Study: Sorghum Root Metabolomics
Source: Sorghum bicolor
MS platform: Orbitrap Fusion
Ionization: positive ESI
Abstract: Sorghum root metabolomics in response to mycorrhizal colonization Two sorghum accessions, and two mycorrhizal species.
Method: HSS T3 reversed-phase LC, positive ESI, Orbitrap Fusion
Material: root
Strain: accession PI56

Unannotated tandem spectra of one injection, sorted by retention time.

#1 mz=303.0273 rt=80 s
132.1660 2
172.9776 3
190.0046 3
190.9885 36
200.9725 11
218.9835 100
219.0081 3
233.0103 32

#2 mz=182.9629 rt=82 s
105.0030 4
116.9882 6
134.9986 67
144.9831 8
153.0092 35
162.9936 100

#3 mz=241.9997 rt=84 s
134.9984 11
153.0090 12
162.9933 29
190.9883 100
218.9833 91

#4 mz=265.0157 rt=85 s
134.9985 10
144.9830 2
153.0091 4
162.9934 18
172.9780 10
190.9884 73
200.9728 18
218.9835 100

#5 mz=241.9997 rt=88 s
134.9984 11
153.0089 12
162.9933 29
190.9883 100
218.9832 91

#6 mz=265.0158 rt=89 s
134.9985 8
153.0091 6
162.9934 18
172.9783 2
190.9884 72
200.9731 4
218.9835 100

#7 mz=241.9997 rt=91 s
134.9984 12
153.0090 11
162.9933 29
190.9883 100
218.9832 91
231.9695 2

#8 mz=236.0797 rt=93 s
149.0109 30
162.0426 100
177.0661 20
202.9517 2

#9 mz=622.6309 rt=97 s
98.0810 5
120.0514 4
122.9244 9
196.8682 6
212.8421 72
214.8397 15
235.0565 100
251.0304 89
259.2376 5
296.8042 15
317.2782 4
370.7476 76
380.7675 9
386.7203 22
437.2976 5
444.9131 5

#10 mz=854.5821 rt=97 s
122.9240 33
124.9228 5
192.0129 5
206.8855 30
208.8848 7
212.8419 100
214.8398 58
251.0301 14
274.8723 11
276.8676 5
280.8296 65
282.8276 30
290.8469 21
296.8036 45
298.8013 33
348.8168 16
350.8172 10
364.7914 30
366.7893 33
380.7675 8
382.7598 5

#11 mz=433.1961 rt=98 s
149.0107 52
162.0424 9
176.0580 2
177.0659 21
192.0894 6
212.8424 11
236.0794 100

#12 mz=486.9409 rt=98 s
118.9401 2
190.9984 3
209.0088 4
235.0564 49
251.0304 100
318.9376 5
